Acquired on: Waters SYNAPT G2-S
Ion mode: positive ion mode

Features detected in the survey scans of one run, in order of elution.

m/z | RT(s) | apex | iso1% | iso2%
211.169 | 141 | 8.3e2 | - | -
229.120 | 141 | 7.5e2 | - | -
311.143 | 141 | 6.9e2 | - | -
189.092 | 141 | 6.6e2 | - | -
219.101 | 141 | 5.1e2 | - | -
268.155 | 141 | 3.9e2 | - | -
231.079 | 142 | 3.5e3 | - | -
136.076 | 142 | 1.6e3 | - | -
253.119 | 142 | 1.5e3 | - | -
369.151 | 142 | 1.3e3 | - | -
267.121 | 142 | 1.3e3 | - | -
275.100 | 142 | 1.2e3 | - | -
162.055 | 142 | 1.0e3 | - | -
259.143 | 142 | 8.7e2 | - | -
162.022 | 142 | 6.6e2 | - | -
211.108 | 142 | 6.3e2 | - | -
281.101 | 142 | 6.3e2 | - | -
325.162 | 142 | 4.5e2 | - | -
248.125 | 144 | 6.1e3 | 14 | -
151.112 | 144 | 4.1e3 | - | -
397.162 | 144 | 2.7e3 | - | -
225.124 | 144 | 2.1e3 | - | -
168.102 | 144 | 1.4e3 | - | -
242.175 | 144 | 1.3e3 | - | -
177.055 | 144 | 9.2e2 | - | -
306.133 | 144 | 8.7e2 | - | -
299.091 | 144 | 7.3e2 | - | -
144.082 | 144 | 5.9e2 | - | -
249.112 | 144 | 5.3e2 | - | -
159.081 | 144 | 4.9e2 | - | -
236.129 | 144 | 4.7e2 | - | -
337.173 | 144 | 3.9e2 | - | -
180.138 | 145 | 6.4e3 | - | -
109.101 | 145 | 6.4e3 | 9 | -
111.080 | 145 | 5.7e3 | - | -
266.136 | 145 | 5.2e3 | 27 | -
327.177 | 145 | 3.2e3 | - | -
123.117 | 145 | 3.0e3 | - | -
170.081 | 145 | 2.8e3 | - | -
425.176 | 145 | 2.6e3 | 34 | -
158.081 | 145 | 2.2e3 | - | -
233.153 | 145 | 2.0e3 | - | -
328.183 | 145 | 1.8e3 | - | -
427.192 | 145 | 1.4e3 | 43 | -
207.065 | 145 | 1.3e3 | - | -
424.159 | 145 | 1.3e3 | - | -
359.169 | 145 | 1.1e3 | - | -
124.075 | 145 | 1.0e3 | - | -
223.132 | 145 | 1.0e3 | - | -
195.137 | 145 | 9.0e2 | - | -
343.134 | 145 | 8.9e2 | - | -
309.180 | 145 | 8.6e2 | - | -
348.110 | 145 | 7.0e2 | - | -
223.169 | 145 | 6.8e2 | - | -
116.070 | 145 | 4.7e2 | - | -
441.156 | 145 | 3.8e2 | - | -
175.148 | 146 | 5.3e3 | - | -
270.169 | 146 | 4.6e3 | - | -
252.159 | 146 | 3.1e3 | - | -
258.115 | 146 | 2.9e3 | - | -
131.049 | 146 | 2.7e3 | - | -
133.101 | 146 | 2.6e3 | - | -
135.044 | 146 | 2.0e3 | - | -
103.054 | 146 | 1.7e3 | - | -
119.085 | 146 | 1.6e3 | - | -
177.127 | 146 | 1.5e3 | - | -
348.183 | 146 | 1.0e3 | - | -
251.165 | 146 | 9.2e2 | - | -
153.127 | 146 | 6.0e2 | - | -
284.092 | 146 | 5.9e2 | - | -
441.150 | 146 | 5.8e2 | - | -
149.096 | 147 | 6.5e3 | 10 | -
182.128 | 147 | 6.3e3 | - | -
242.138 | 147 | 5.2e3 | - | -
264.121 | 147 | 4.1e3 | - | -
469.073 | 147 | 4.1e3 | - | -
329.153 | 147 | 1.7e3 | - | -
128.071 | 147 | 8.3e2 | - | -
206.119 | 147 | 6.8e2 | - | -
223.107 | 147 | 5.8e2 | - | -
247.095 | 147 | 3.8e2 | - | -
426.175 | 148 | 5.7e3 | 21 | -
255.065 | 148 | 3.9e3 | 12 | -
127.112 | 148 | 2.7e3 | - | -
293.026 | 148 | 1.2e3 | - | -
120.081 | 148 | 9.9e2 | - | -
280.097 | 148 | 7.1e2 | - | -
250.107 | 148 | 4.2e2 | - | -
369.151 | 149 | 3.3e3 | - | -
241.105 | 149 | 1.9e3 | - | -
304.121 | 149 | 1.8e3 | - | -
408.163 | 149 | 1.5e3 | - | -
371.166 | 149 | 1.4e3 | - | -
322.132 | 149 | 1.3e3 | - | -
325.175 | 149 | 1.0e3 | - | -
330.227 | 149 | 1.0e3 | - | -
355.172 | 149 | 7.8e2 | - | -
179.070 | 149 | 7.3e2 | - | -
337.162 | 149 | 4.9e2 | - | -
267.134 | 149 | 4.6e2 | - | -
178.086 | 150 | 3.4e3 | - | -
181.085 | 150 | 2.7e3 | - | -
223.096 | 150 | 2.4e3 | - | -
150.091 | 150 | 2.4e3 | - | -
132.081 | 150 | 1.8e3 | - | -
163.075 | 150 | 1.5e3 | - | -
401.181 | 150 | 1.3e3 | - | -
328.174 | 150 | 1.2e3 | - | -
289.106 | 150 | 7.5e2 | - | -
176.107 | 150 | 5.5e2 | - | -
451.193 | 150 | 5.3e2 | - | -
293.136 | 150 | 5.0e2 | - | -
228.159 | 150 | 4.8e2 | - | -
327.104 | 150 | 4.4e2 | - | -
326.159 | 150 | 4.2e2 | - | -
327.139 | 150 | 4.1e2 | - | -
175.076 | 150 | 3.9e2 | - | -
196.095 | 151 | 4.8e3 | - | -
371.175 | 151 | 1.2e3 | - | -
452.153 | 151 | 9.4e2 | - | -
224.092 | 151 | 8.3e2 | - | -
157.066 | 151 | 7.8e2 | - | -
204.102 | 151 | 6.7e2 | - | -
243.138 | 151 | 6.3e2 | - | -
222.058 | 151 | 6.3e2 | - | -
255.158 | 151 | 4.5e2 | - | -
205.086 | 151 | 4.3e2 | - | -
263.089 | 151 | 4.1e2 | - | -
157.122 | 152 | 5.3e3 | - | -
471.088 | 152 | 5.0e3 | 24 | -
315.143 | 152 | 3.0e3 | - | -
156.065 | 152 | 2.9e3 | - | -
148.039 | 152 | 2.4e3 | - | -
389.118 | 152 | 2.3e3 | - | -
259.096 | 152 | 2.2e3 | - | -
166.123 | 152 | 2.2e3 | - | -
139.112 | 152 | 2.1e3 | - | -
197.115 | 152 | 1.8e3 | - | -
343.185 | 152 | 1.8e3 | - | -
107.049 | 152 | 1.7e3 | - | -
287.091 | 152 | 1.5e3 | - | -
155.107 | 152 | 1.4e3 | - | -
123.044 | 152 | 1.3e3 | - | -
268.094 | 152 | 8.9e2 | - | -
279.132 | 152 | 7.5e2 | - | -
313.161 | 152 | 7.5e2 | - | -
282.134 | 152 | 7.3e2 | - | -
307.163 | 152 | 7.3e2 | - | -
435.127 | 152 | 6.9e2 | - | -
149.060 | 152 | 6.8e2 | - | -
431.095 | 152 | 6.2e2 | - | -
245.082 | 152 | 6.0e2 | - | -
246.075 | 152 | 5.9e2 | - | -
317.156 | 152 | 4.4e2 | - | -
242.138 | 153 | 6.1e3 | - | -
385.146 | 153 | 3.2e3 | - | -
192.102 | 153 | 2.3e3 | - | -
183.102 | 153 | 1.4e3 | - | -
201.112 | 153 | 1.4e3 | - | -
131.049 | 153 | 1.3e3 | - | -
240.159 | 153 | 1.2e3 | - | -
151.039 | 153 | 9.6e2 | - | -
260.093 | 153 | 6.8e2 | - | -
401.118 | 153 | 6.7e2 | - | -
146.095 | 153 | 5.1e2 | - | -
134.060 | 153 | 4.9e2 | - | -
126.022 | 153 | 4.2e2 | - | -
224.128 | 154 | 3.0e3 | - | -
337.212 | 154 | 2.4e3 | - | -
265.155 | 154 | 1.7e3 | - | -
214.143 | 154 | 1.6e3 | - | -
231.102 | 154 | 1.2e3 | - | -
520.182 | 154 | 8.7e2 | - | -
177.054 | 154 | 4.7e2 | - | -
202.122 | 156 | 2.6e3 | - | -
180.138 | 156 | 2.2e3 | - | -
191.070 | 156 | 2.0e3 | - | -
248.125 | 156 | 1.3e3 | - | -
344.150 | 156 | 9.2e2 | - | -
170.081 | 156 | 8.9e2 | - | -
277.107 | 156 | 8.8e2 | - | -
158.081 | 156 | 8.4e2 | - | -
208.133 | 156 | 7.6e2 | - | -
194.117 | 156 | 6.0e2 | - | -
399.162 | 156 | 5.5e2 | - | -
316.121 | 156 | 4.8e2 | - | -
218.118 | 156 | 4.4e2 | - | -
266.102 | 156 | 4.2e2 | - | -
276.124 | 156 | 4.2e2 | - | -
153.054 | 156 | 4.2e2 | - | -
260.185 | 157 | 7.0e3 | - | -
216.138 | 157 | 1.9e3 | - | -
262.107 | 157 | 1.6e3 | - | -
246.113 | 157 | 1.4e3 | - | -
191.125 | 157 | 1.4e3 | - | -
247.132 | 157 | 1.1e3 | - | -
162.055 | 157 | 8.4e2 | - | -
238.108 | 157 | 6.8e2 | - | -
423.162 | 157 | 5.9e2 | - | -
236.167 | 157 | 5.3e2 | - | -
